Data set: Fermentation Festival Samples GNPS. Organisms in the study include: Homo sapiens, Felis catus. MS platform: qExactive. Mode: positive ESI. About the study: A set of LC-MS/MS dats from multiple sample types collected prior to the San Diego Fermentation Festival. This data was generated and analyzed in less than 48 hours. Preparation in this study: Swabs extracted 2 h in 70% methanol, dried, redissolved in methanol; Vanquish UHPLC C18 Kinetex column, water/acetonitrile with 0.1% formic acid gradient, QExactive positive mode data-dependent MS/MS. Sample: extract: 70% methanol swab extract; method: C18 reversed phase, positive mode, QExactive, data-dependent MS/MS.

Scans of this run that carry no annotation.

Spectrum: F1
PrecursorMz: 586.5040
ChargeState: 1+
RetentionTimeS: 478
ions:
  107.0858: 14
  109.1014: 56
  111.0807: 16
  121.1013: 17
  133.1013: 14
  137.0955: 20
  151.1116: 15
  155.1065: 48
  161.1325: 17
  173.1170: 100
  249.2205: 16
  259.2055: 16
  277.2160: 84
  295.2257: 45

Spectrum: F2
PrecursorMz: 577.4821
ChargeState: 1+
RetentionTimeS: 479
ions:
  105.0703: 32
  107.0855: 69
  109.1015: 100
  119.0857: 42
  121.1012: 90
  123.1167: 37
  125.0962: 56
  131.0856: 36
  133.1013: 38
  135.1164: 76
  147.1169: 38
  149.1323: 40
  161.1321: 47
  277.2160: 69

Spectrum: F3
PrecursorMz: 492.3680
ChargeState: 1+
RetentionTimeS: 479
ions:
  105.0338: 11
  149.0596: 100
  309.2782: 92

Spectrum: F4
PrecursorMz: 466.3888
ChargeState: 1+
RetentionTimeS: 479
ions:
  101.0600: 15
  105.0701: 40
  119.0492: 5
  119.0856: 25
  133.1011: 100
  142.0773: 9
  147.1165: 44
  149.0595: 23
  157.1010: 37
  175.1114: 62
  193.1222: 40
  283.2622: 26

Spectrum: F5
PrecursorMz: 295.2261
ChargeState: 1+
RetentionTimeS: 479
ions:
  107.0858: 40
  109.1014: 41
  119.0859: 41
  121.1015: 52
  125.0962: 100
  133.1009: 40
  137.0960: 35
  149.0959: 40
  151.1115: 80
  153.0905: 40
  167.1066: 61
  183.1012: 33
  195.1007: 67
  277.2157: 66

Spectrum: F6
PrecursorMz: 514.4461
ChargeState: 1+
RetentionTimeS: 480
ions:
  101.0600: 100
  107.0856: 26
  109.1015: 27
  121.1013: 41
  133.1012: 22
  135.1167: 50
  149.1324: 50
  151.1115: 46
  159.1167: 79
  177.1272: 47
  195.1378: 77
  233.2261: 68
  243.2103: 19
  261.2209: 26

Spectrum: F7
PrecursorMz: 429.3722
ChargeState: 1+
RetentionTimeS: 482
ions:
  109.1015: 39
  121.1014: 28
  123.1165: 25
  133.1010: 27
  145.1011: 35
  157.1006: 30
  159.1167: 31
  171.1174: 24
  175.1116: 42
  229.1581: 26
  357.3149: 26
  393.3516: 55
  411.3608: 100
  429.3720: 44

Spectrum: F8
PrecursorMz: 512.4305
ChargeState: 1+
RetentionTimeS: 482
ions:
  101.0600: 55
  105.0701: 16
  113.0598: 50
  119.0856: 9
  125.0596: 7
  129.0546: 25
  133.1011: 68
  147.1166: 28
  151.1115: 21
  157.1010: 22
  165.1272: 19
  175.1115: 91
  193.1221: 100
  211.1325: 49

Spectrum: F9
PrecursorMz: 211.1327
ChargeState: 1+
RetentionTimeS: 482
ions:
  101.0601: 63
  105.0702: 38
  113.0599: 94
  119.0856: 19
  125.0596: 11
  129.0544: 13
  133.1011: 100
  147.1167: 34
  151.1116: 19
  157.1011: 33
  165.1272: 14
  175.1116: 74
  193.1221: 37
  211.1317: 9

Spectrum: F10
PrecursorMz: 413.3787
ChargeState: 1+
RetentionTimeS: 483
ions:
  105.0702: 32
  109.1013: 38
  121.1012: 87
  133.1012: 36
  135.1167: 30
  145.1012: 34
  149.1325: 30
  159.1167: 96
  173.1324: 33
  255.2111: 33
  301.1407: 32
  371.3305: 85
  395.3680: 100
  413.3821: 52

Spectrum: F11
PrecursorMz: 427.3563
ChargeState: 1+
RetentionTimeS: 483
ions:
  109.1014: 55
  111.1169: 30
  121.0648: 48
  121.1013: 33
  123.1170: 33
  135.1168: 48
  147.0803: 32
  149.1324: 36
  159.1167: 28
  173.0959: 62
  187.1116: 28
  269.1894: 32
  409.3451: 76
  427.3564: 100

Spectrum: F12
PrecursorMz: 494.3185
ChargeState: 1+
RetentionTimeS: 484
ions:
  253.0419: 39
  309.1045: 89
  365.1670: 100
  421.2287: 6

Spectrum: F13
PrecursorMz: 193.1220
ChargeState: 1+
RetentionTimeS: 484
ions:
  105.0702: 27
  107.0860: 6
  119.0860: 22
  131.0855: 7
  133.1010: 100
  135.1166: 9
  137.0595: 6
  142.0771: 6
  147.1169: 35
  151.1119: 6
  157.1010: 9
  175.1109: 29
  175.1478: 9
  193.1216: 53

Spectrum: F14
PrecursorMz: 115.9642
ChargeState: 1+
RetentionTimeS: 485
ions:
  115.9643: 47
  116.0710: 31
  116.1070: 47
  116.1435: 100

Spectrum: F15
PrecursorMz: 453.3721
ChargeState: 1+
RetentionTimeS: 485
ions:
  109.1014: 35
  123.1169: 38
  137.1324: 100
  149.1324: 15
  173.1324: 15
  175.1480: 17
  201.1636: 19
  203.1792: 33
  213.1635: 23
  215.1792: 25
  241.1947: 16
  243.2104: 28
  255.2104: 20
  393.3510: 49

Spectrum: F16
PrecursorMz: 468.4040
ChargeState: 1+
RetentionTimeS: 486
ions:
  101.0602: 7
  107.0858: 15
  121.0648: 16
  121.1014: 6
  133.1014: 10
  135.1167: 46
  139.0752: 7
  149.1323: 35
  159.1169: 29
  177.1272: 100
  195.1379: 32

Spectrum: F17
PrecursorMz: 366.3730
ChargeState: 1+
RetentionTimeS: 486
ions:
  107.0858: 39
  109.1014: 78
  111.0808: 40
  111.1171: 79
  114.0916: 63
  121.1013: 69
  123.1170: 45
  125.0962: 40
  135.1167: 100
  149.1324: 69
  163.1478: 45
  331.3353: 68
  349.3461: 59
  366.3729: 70

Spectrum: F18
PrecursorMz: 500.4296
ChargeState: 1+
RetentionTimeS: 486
ions:
  107.0857: 9
  111.0807: 100
  113.0600: 13
  125.0597: 5
  125.0967: 5
  135.0799: 30
  153.0907: 75
  217.1202: 5
  277.3270: 6
  453.7379: 6

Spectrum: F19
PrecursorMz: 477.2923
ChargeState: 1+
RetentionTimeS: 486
ions:
  171.1379: 16
  172.1416: 5
  193.1207: 4
  207.1360: 4
  253.0422: 100
  309.1042: 97
  309.1375: 5
  365.1678: 28

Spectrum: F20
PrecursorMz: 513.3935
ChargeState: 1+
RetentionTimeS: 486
ions:
  109.1014: 6
  119.0856: 7
  121.1013: 6
  133.1011: 7
  163.1479: 6
  175.1478: 6
  189.1635: 43
  191.1791: 49
  201.1636: 9
  203.1792: 100
  217.1947: 7
  231.2102: 7
  263.1997: 6
  393.3510: 10

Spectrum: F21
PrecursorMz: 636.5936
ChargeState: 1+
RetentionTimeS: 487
ions:
  211.0938: 25
  212.0967: 6
  281.2460: 5
  283.2626: 100
  309.2782: 85
  311.2938: 7
  618.4562: 31

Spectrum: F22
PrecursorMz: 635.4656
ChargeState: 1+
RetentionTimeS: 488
ions:
  211.0938: 97
  617.4531: 100
  635.4612: 18

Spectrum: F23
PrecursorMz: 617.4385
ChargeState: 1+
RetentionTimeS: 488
ions:
  211.0935: 11
  221.1138: 3
  315.1555: 2
  333.1666: 55
  335.2179: 2
  337.2325: 2
  617.4373: 100

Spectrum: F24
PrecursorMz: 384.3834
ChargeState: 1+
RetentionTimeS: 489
ions:
  107.0857: 31
  109.1013: 37
  111.0807: 28
  111.1169: 100
  114.0913: 45
  121.1013: 40
  123.1170: 24
  125.0961: 24
  128.1072: 27
  135.1168: 63
  149.1322: 42
  163.1475: 27
  366.3730: 58
  384.3831: 24

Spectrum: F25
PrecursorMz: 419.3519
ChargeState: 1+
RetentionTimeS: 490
ions:
  141.0544: 6
  149.0231: 19
  153.0544: 100
  419.3485: 22

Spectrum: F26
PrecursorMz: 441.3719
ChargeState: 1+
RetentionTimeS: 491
ions:
  107.0859: 50
  109.1013: 100
  121.1012: 87
  123.1169: 72
  133.1011: 34
  135.1166: 48
  137.1322: 46
  147.1162: 34
  149.1325: 42
  161.1322: 38
  175.1480: 35
  245.2260: 37
  271.2414: 38
  441.3726: 96

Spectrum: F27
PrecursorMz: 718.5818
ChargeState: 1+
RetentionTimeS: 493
ions:
  266.2837: 26
  272.2577: 14
  284.2941: 30
  520.5083: 9
  538.5186: 100

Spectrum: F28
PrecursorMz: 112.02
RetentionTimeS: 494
ions:
  100.9571: 100
  104.9520: 30
  107.0127: 38

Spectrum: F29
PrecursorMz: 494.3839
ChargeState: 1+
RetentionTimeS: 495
ions:
  105.0338: 33
  109.1014: 4
  163.0751: 100
  297.2784: 100
  309.1040: 7
  365.1675: 9

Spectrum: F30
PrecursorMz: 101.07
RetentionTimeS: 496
ions:
  101.0346: 6
  101.0713: 100
  101.0793: 28
  101.1075: 9
  101.1147: 2

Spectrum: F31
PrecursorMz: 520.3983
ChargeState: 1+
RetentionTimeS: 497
ions:
  105.0337: 34
  163.0752: 100
  323.2939: 97

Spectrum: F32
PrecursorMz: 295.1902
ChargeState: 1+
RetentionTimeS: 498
ions:
  101.0601: 11
  109.1014: 22
  111.0810: 23
  125.0958: 40
  133.1013: 28
  139.0754: 31
  139.1114: 11
  145.1009: 24
  149.0957: 39
  151.1116: 50
  153.0907: 36
  167.1064: 100
  177.0907: 19
  195.1014: 85

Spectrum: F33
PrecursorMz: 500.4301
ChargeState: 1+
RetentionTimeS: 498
ions:
  109.1014: 14
  111.1168: 10
  113.0601: 5
  115.0757: 10
  123.1171: 10
  125.0597: 100
  143.0701: 57
  215.1035: 16
  216.1069: 12

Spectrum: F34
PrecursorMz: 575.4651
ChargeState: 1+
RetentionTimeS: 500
ions:
  209.0544: 15
  301.2138: 6
  319.1873: 7
  319.2232: 100
  475.3521: 61

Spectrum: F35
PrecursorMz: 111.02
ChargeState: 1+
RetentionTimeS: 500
ions:
  102.9566: 100

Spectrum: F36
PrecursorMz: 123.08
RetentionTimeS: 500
ions:
  123.0566: 2
  123.0798: 65
  123.0918: 100
  123.1166: 13

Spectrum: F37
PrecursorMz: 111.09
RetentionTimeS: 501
ions:
  102.9564: 2
  106.0147: 1
  111.0919: 100

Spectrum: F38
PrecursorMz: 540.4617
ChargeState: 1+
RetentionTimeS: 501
ions:
  101.0601: 56
  105.0702: 16
  113.0599: 45
  119.0857: 9
  129.0546: 25
  133.1011: 67
  147.1166: 31
  151.1116: 21
  157.1011: 21
  165.1270: 18
  175.1116: 92
  193.1221: 100
  211.1326: 54
  227.2001: 8

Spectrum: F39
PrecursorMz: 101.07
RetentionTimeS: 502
ions:
  101.0349: 34
  101.0713: 100
  101.0793: 21
  101.1077: 27

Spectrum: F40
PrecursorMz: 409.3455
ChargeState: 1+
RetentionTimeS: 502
ions:
  107.0856: 5
  109.1014: 7
  121.0650: 7
  121.1014: 3
  123.1169: 4
  135.1161: 4
  137.1326: 3
  147.0802: 17
  149.1325: 3
  157.1010: 3
  173.0959: 18
  269.1897: 6
  391.3350: 4
  409.3455: 100

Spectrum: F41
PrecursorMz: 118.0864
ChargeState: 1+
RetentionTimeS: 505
ions:
  100.1124: 23
  118.0864: 100

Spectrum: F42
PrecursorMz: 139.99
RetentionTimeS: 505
ions:
  116.9721: 100
  122.0714: 28
  123.0918: 4

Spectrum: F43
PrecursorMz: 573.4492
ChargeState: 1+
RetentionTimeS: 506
ions:
  261.1457: 100
  289.1773: 7
  317.2081: 30
  573.4437: 40

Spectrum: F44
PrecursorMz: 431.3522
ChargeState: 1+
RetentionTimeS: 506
ions:
  109.1014: 18
  137.0597: 16
  151.0751: 37
  165.0540: 13
  165.0909: 16
  167.0701: 100
  179.1065: 22
  193.0856: 15
  207.1015: 21
  221.1171: 15
  385.3447: 26
  389.3418: 21
  403.3561: 26
  431.3490: 20

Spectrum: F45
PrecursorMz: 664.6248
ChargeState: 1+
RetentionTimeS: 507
ions:
  227.2002: 100
  309.2784: 15
  311.2938: 18

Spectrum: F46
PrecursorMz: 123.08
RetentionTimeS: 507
ions:
  108.0559: 2
  123.0795: 100

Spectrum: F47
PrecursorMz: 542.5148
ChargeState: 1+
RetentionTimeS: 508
ions:
  109.1013: 8
  240.2682: 10
  252.2681: 69
  270.2787: 75
  272.2578: 20
  359.2935: 4
  506.4927: 18
  524.5032: 100

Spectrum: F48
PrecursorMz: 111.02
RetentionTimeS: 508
ions:
  110.0715: 4
  111.0442: 2
  111.0562: 2
  111.0675: 3
  111.0918: 100

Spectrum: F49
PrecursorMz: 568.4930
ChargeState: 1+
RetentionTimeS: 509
ions:
  107.0859: 37
  109.1016: 45
  119.0857: 41
  121.1012: 37
  123.1169: 23
  125.0961: 56
  133.1012: 36
  135.1169: 41
  147.1166: 25
  149.1321: 24
  189.1119: 24
  264.2685: 23
  277.2161: 100
  295.2258: 46

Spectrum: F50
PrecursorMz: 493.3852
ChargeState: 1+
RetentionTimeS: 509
ions:
  269.1353: 19
  381.2605: 91
  493.3854: 100

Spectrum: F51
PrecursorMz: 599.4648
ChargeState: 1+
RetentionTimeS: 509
ions:
  195.0990: 11
  315.1562: 62
  317.2079: 100
  317.2434: 5
  343.2223: 23
  599.4659: 95

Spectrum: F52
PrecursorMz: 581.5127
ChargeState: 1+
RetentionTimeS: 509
ions:
  107.0859: 49
  109.1014: 83
  111.1170: 73
  119.0856: 43
  121.1013: 42
  123.1169: 81
  133.1015: 73
  141.1268: 93
  147.1168: 71
  151.1118: 46
  161.1323: 59
  175.1479: 40
  245.2266: 100
  263.2361: 59

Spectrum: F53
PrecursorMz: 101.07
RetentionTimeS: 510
ions:
  101.0349: 44
  101.0713: 100
  101.0792: 14
  101.1076: 36

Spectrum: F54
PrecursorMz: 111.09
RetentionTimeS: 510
ions:
  102.9565: 1
  111.0919: 100

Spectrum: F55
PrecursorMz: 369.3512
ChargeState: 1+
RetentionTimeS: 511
ions:
  107.0858: 21
  109.1014: 59
  121.1012: 24
  123.1169: 26
  133.1011: 28
  135.1167: 63
  147.1166: 98
  149.1325: 34
  161.1322: 84
  175.1479: 38
  189.1637: 22
  215.1791: 26
  243.2102: 22
  369.3520: 100

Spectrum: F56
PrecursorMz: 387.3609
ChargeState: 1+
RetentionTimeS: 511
ions:
  107.0859: 32
  109.1014: 65
  121.1012: 40
  123.1169: 33
  133.1013: 32
  135.1167: 76
  147.1166: 78
  149.1323: 51
  161.1323: 68
  175.1483: 37
  189.1642: 33
  201.1635: 37
  243.2106: 26
  369.3514: 100

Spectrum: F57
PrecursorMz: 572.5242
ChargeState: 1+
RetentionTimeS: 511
ions:
  109.1014: 58
  111.1170: 55
  121.1012: 34
  123.1168: 38
  133.1010: 36
  141.1274: 29
  147.1168: 37
  149.1324: 33
  155.1428: 34
  161.1321: 43
  165.1269: 27
  175.1481: 29
  245.2262: 100
  263.2363: 62

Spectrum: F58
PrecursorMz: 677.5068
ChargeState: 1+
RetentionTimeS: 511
ions:
  128.0319: 4
  265.1407: 1
  348.2504: 3
  417.2708: 1
  435.2817: 16
  544.4659: 2
  572.4631: 2
  590.4749: 26
  615.5030: 2
  659.4947: 8
  677.5109: 100

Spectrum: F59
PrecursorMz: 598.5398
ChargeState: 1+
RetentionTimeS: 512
ions:
  109.1014: 58
  111.1171: 55
  123.1167: 36
  133.1011: 31
  141.1272: 39
  147.1166: 37
  149.1325: 31
  155.1428: 33
  161.1321: 32
  175.1478: 36
  245.2261: 100
  263.2364: 82
  281.2470: 42
  299.2574: 66

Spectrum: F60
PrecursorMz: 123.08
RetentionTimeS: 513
ions:
  110.0193: 2
  115.9046: 2
  115.9132: 2
  123.0793: 100

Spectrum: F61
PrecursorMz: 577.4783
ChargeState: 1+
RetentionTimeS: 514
ions:
  227.2001: 76
  228.2036: 54
  321.2393: 29
  577.4795: 100

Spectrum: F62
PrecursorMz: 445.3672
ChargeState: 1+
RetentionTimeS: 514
ions:
  107.0856: 20
  109.1014: 23
  111.1170: 29
  123.1170: 16
  135.1169: 18
  137.0595: 45
  139.0751: 100
  149.1322: 23
  151.0752: 26
  163.1475: 19
  165.0910: 32
  167.0701: 21
  399.3597: 23
  417.3712: 53

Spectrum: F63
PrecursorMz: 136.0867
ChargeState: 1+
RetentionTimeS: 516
ions:
  109.0111: 2
  109.0763: 28
  119.0606: 6
  136.0868: 100

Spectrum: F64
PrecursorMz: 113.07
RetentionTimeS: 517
ions:
  113.0600: 17
  113.0711: 59
  113.0837: 13
  113.0905: 69
  113.1075: 100

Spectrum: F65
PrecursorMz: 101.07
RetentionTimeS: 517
ions:
  101.0349: 61
  101.0713: 100
  101.0792: 17
  101.1077: 50

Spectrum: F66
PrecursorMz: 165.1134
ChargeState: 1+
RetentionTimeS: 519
ions:
  107.0605: 9
  109.1012: 8
  110.0715: 5
  111.0918: 11
  122.0715: 20
  123.0665: 12
  123.0918: 13
  124.0870: 53
  125.0949: 14
  136.0869: 3
  137.0960: 3
  138.1023: 11
  148.0867: 33
  165.1135: 100

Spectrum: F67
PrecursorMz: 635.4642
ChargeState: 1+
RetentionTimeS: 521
ions:
  220.8667: 10
  223.1301: 99
  225.0729: 100
  225.1094: 15
  227.2008: 81
  228.2027: 39
  239.0880: 10
  255.2313: 77
  256.2344: 64
  267.1179: 14
  433.3370: 10

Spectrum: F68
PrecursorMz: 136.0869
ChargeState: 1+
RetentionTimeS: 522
ions:
  108.0560: 1
  109.0109: 2
  109.0763: 27
  119.0603: 6
  121.0645: 1
  136.0868: 100

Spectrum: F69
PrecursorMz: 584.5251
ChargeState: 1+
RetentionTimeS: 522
ions:
  109.1014: 15
  111.1168: 5
  123.1169: 7
  240.2682: 10
  252.2681: 100
  254.2471: 5
  270.2787: 83
  272.2579: 32
  506.4928: 25
  524.5030: 97
  566.5138: 21

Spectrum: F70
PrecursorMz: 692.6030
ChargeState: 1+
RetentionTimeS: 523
ions:
  255.2314: 100
  282.3150: 14
  520.5806: 7
  538.5916: 10

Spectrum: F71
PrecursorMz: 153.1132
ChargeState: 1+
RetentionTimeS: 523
ions:
  110.0715: 18
  111.0796: 10
  111.0918: 21
  112.0871: 100
  136.0867: 32
  153.1133: 76

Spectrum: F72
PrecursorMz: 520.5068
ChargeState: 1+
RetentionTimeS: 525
ions:
  252.2683: 11
  264.2681: 100
  282.2785: 14

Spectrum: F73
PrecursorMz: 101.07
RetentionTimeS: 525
ions:
  101.0349: 57
  101.0712: 100
  101.0792: 18
  101.1077: 46

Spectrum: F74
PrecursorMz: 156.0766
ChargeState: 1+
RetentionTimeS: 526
ions:
  110.0714: 100
  114.0664: 15
  139.0739: 30
  139.1230: 5
  156.0790: 12

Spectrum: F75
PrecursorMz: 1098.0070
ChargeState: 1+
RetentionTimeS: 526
ions:
  309.2782: 23
  560.5011: 91
  561.5049: 100

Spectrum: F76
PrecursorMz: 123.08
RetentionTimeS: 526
ions:
  123.0665: 18
  123.0794: 100
  123.0915: 66
  123.0996: 8
  123.1168: 13

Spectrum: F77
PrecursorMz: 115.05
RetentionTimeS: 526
ions:
  115.0502: 71
  115.0755: 34
  115.0867: 36
  115.0949: 100
  115.1063: 21
  115.1231: 26

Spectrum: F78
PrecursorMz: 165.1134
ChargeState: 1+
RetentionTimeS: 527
ions:
  107.0608: 8
  109.0763: 3
  111.0794: 5
  111.0920: 7
  122.0714: 20
  123.0666: 12
  123.0920: 14
  124.0869: 62
  125.0948: 14
  137.0959: 7
  138.1023: 10
  147.0806: 5
  148.0866: 33
  165.1135: 100

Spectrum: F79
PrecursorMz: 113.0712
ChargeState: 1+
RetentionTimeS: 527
ions:
  113.0600: 14
  113.0712: 66
  113.0836: 18
  113.0904: 76
  113.1074: 100

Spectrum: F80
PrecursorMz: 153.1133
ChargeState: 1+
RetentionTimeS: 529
ions:
  110.0715: 16
  111.0798: 9
  111.0918: 22
  112.0871: 100
  136.0868: 30
  153.1134: 67

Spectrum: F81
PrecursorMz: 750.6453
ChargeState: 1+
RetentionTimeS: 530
ions:
  255.2312: 6
  269.2469: 13
  283.2626: 100

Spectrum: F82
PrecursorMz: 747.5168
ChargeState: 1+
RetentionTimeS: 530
ions:
  277.2516: 22
  335.2186: 26
  439.2029: 19
  463.1769: 12
  467.7080: 14
  495.2654: 100
  551.3250: 30
  730.2951: 15

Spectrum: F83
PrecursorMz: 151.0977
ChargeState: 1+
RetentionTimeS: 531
ions:
  107.0857: 10
  109.0646: 3
  109.0762: 9
  110.0715: 51
  111.0793: 68
  124.0869: 14
  133.1008: 3
  134.0712: 10
  151.0976: 100

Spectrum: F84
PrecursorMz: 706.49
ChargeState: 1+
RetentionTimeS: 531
ions:
  255.2311: 7
  269.2469: 16
  283.2626: 100
  439.2023: 16
  495.2649: 88
  551.3276: 44
  607.3903: 9

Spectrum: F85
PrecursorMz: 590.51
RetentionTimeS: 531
ions:
  283.2626: 29
  284.2660: 14
  508.5081: 21
  530.4902: 65
  590.5106: 100

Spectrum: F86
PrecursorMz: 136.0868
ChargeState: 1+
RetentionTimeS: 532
ions:
  107.0604: 2
  109.0110: 1
  109.0762: 28
  119.0602: 7
  121.0640: 2
  136.0868: 100

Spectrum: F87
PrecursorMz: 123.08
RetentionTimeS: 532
ions:
  108.1036: 4
  123.0796: 100

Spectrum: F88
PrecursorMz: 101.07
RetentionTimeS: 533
ions:
  101.0349: 68
  101.0610: 14
  101.0713: 100
  101.0793: 21
  101.1077: 45

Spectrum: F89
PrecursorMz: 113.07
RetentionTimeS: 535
ions:
  113.0598: 14
  113.0711: 55
  113.0836: 11
  113.0904: 83
  113.1074: 100

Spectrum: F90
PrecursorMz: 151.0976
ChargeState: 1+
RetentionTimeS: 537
ions:
  105.0703: 4
  107.0858: 11
  109.0648: 3
  109.0762: 10
  109.1014: 3
  110.0715: 50
  111.0793: 67
  124.0870: 16
  133.1011: 3
  134.0710: 11
  151.0977: 100

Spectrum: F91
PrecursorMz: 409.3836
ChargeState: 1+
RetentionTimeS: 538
ions:
  109.1014: 100
  121.1013: 38
  123.1168: 56
  135.1164: 40
  137.1322: 60
  149.1325: 56
  163.1479: 28
  177.1635: 26
  191.1788: 28
  205.1953: 34
  231.2102: 72
  259.2414: 49
  271.2416: 37
  409.3860: 52
